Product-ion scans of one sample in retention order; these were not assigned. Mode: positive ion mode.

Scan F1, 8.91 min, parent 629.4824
93.0683(0.10) / 139.0786(0.11) / 208.1682(0.11) / 215.1686(0.11) / 227.2072(0.09) / 241.2204(0.13) / 249.1364(0.10) / 269.2437(0.20) / 273.1846(0.44) / 274.1933(0.15) / 281.2513(0.10) / 299.2033(0.15) / 301.2214(1.00) / 302.2339(0.16) / 305.2179(0.10) / 311.2598(0.62) / 312.2687(0.17) / 313.2775(0.19) / 347.2068(0.10) / 447.2836(0.09) / 611.4722(0.56) / 612.4664(0.21)

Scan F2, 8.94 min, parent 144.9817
103.9584(0.08) / 121.9672(0.71) / 122.9705(0.06) / 144.9812(1.00)

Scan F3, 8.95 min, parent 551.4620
93.0649(0.41) / 95.0866(0.70) / 115.0757(0.34) / 123.1203(0.39) / 127.0752(0.42) / 145.1013(0.40) / 171.1348(0.42) / 173.1189(0.36) / 193.1257(0.39) / 213.2214(0.39) / 233.1823(0.35) / 272.2037(0.36) / 283.2198(0.39) / 293.1746(0.53) / 299.2617(1.00) / 313.2733(0.34) / 314.2792(0.37) / 513.2924(0.39) / 533.4899(0.44) / 535.4709(0.37) / 549.3174(0.34) / 549.4659(0.37)

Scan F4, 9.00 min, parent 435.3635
98.9866(1.00) / 113.1372(0.08) / 114.1402(0.10) / 116.9961(0.06) / 123.0873(0.08) / 141.1539(0.05) / 148.0856(0.06) / 149.0312(0.12) / 155.0974(0.07) / 171.0696(0.09) / 177.1350(0.06) / 181.1119(0.09) / 196.9758(0.07) / 207.1147(0.06) / 214.9887(0.05) / 226.1356(0.09) / 229.1967(0.06) / 230.1499(0.07) / 283.1632(0.08) / 323.2494(0.07) / 336.3439(0.07) / 433.2960(0.06)

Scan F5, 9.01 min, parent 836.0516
81.0333(0.19) / 87.0459(0.21) / 147.1287(0.21) / 175.1381(0.31) / 185.1391(0.31) / 204.1305(0.21) / 227.0110(0.25) / 227.1993(0.46) / 243.1564(0.22) / 255.2547(0.24) / 266.1007(0.22) / 283.2632(0.27) / 284.2813(0.39) / 313.2613(0.21) / 320.9188(0.20) / 404.3380(0.20) / 411.9347(0.20) / 502.3509(0.21) / 676.0470(0.20) / 808.0084(0.26) / 833.6594(0.28) / 836.0615(1.00)

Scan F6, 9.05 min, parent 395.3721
105.0648(0.91) / 109.1079(0.79) / 119.0922(0.70) / 123.0869(0.71) / 124.0859(0.66) / 139.0688(0.79) / 141.1049(1.00) / 158.1022(0.58) / 159.1081(0.33) / 171.1141(0.73) / 186.1232(0.66) / 187.1149(0.67) / 191.1826(0.51) / 241.1765(0.79) / 244.2094(0.64) / 259.2094(0.45) / 263.2368(0.60) / 296.2289(0.47) / 299.2859(0.47) / 331.2553(0.59) / 363.2911(0.58) / 377.2715(0.31)

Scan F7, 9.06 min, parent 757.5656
115.0726(0.05) / 117.0972(0.04) / 131.0464(0.05) / 149.1437(0.04) / 157.1196(0.06) / 161.1160(0.05) / 165.1324(0.04) / 167.1018(0.04) / 202.1789(0.04) / 227.2140(0.04) / 228.2055(0.07) / 269.2281(0.05) / 275.1549(0.04) / 307.2513(0.06) / 361.2048(0.04) / 467.3878(0.04) / 586.4263(0.05) / 754.5516(0.05) / 755.5119(0.04) / 755.6327(0.05) / 755.8033(0.04) / 757.5756(1.00)

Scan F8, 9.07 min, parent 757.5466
84.0790(0.05) / 124.0971(0.07) / 133.0876(0.06) / 151.1254(0.05) / 175.1409(0.06) / 189.1013(0.05) / 203.1504(0.06) / 209.1490(0.06) / 227.1395(0.06) / 227.2118(0.09) / 227.2466(0.04) / 228.2125(0.07) / 229.1962(0.05) / 291.2178(0.07) / 301.1576(0.05) / 309.2914(0.05) / 421.3080(0.06) / 500.3196(0.05) / 528.2622(0.05) / 699.4927(0.05) / 719.4419(0.05) / 757.5522(1.00)

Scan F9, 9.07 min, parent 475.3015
101.0674(0.12) / 127.0740(0.11) / 147.1197(0.12) / 171.0322(0.11) / 193.1316(0.11) / 213.1275(0.11) / 229.1504(0.08) / 251.0641(1.00) / 262.1884(0.09) / 263.1201(0.12) / 307.1153(0.71) / 363.1771(0.41) / 363.1998(0.57) / 364.1959(0.13) / 381.2090(0.10) / 382.2203(0.10) / 419.2413(0.60) / 420.2533(0.18) / 421.2995(0.13) / 472.4009(0.10) / 473.2589(0.10) / 473.3548(0.14)

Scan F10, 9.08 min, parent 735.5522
87.0436(0.30) / 101.0672(0.08) / 117.0844(0.13) / 129.0658(0.09) / 171.1226(0.08) / 172.1580(0.08) / 175.1241(0.09) / 199.1194(0.09) / 199.1646(0.09) / 199.1856(0.09) / 203.1409(0.09) / 203.1624(0.09) / 227.1930(1.00) / 228.1954(0.19) / 231.1630(0.08) / 238.1482(0.09) / 251.1361(0.08) / 311.3091(0.09) / 360.2638(0.10) / 732.5596(0.09) / 733.5510(0.08) / 733.6161(0.11)

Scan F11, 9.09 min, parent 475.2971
97.0651(0.20) / 117.0881(0.25) / 179.1362(0.15) / 189.1293(0.14) / 191.1059(0.15) / 223.2422(0.17) / 233.1860(0.27) / 251.0514(0.29) / 252.0527(0.58) / 287.2272(0.17) / 307.1128(0.80) / 363.1750(0.68) / 364.1753(0.24) / 402.1975(0.14) / 411.2245(0.14) / 419.2369(1.00) / 420.2571(0.26) / 441.2959(0.14) / 457.3090(0.20) / 472.3757(0.18) / 473.2961(0.21) / 473.4016(0.32)

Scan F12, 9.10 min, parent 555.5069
101.0598(0.30) / 114.0978(0.22) / 117.0950(0.33) / 136.0860(0.24) / 175.1332(0.32) / 176.1317(0.32) / 203.1359(0.21) / 233.1893(0.39) / 235.2638(0.22) / 251.2559(0.23) / 257.2159(0.26) / 262.2520(0.33) / 264.2639(0.28) / 271.1697(0.62) / 274.0109(0.21) / 281.2444(1.00) / 282.2707(0.30) / 309.2942(0.22) / 319.2716(0.27) / 356.1659(0.25) / 502.3114(0.22) / 553.4360(0.26)

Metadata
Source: Homo sapiens
Instrument: maXis
Preparation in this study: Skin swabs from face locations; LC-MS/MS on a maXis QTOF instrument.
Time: day 1, 8 hours after first use
Material: facial skin swab
Treatment: Colgate facial cleanser
Study: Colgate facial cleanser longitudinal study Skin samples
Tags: Facial cleanser, skin, temporal
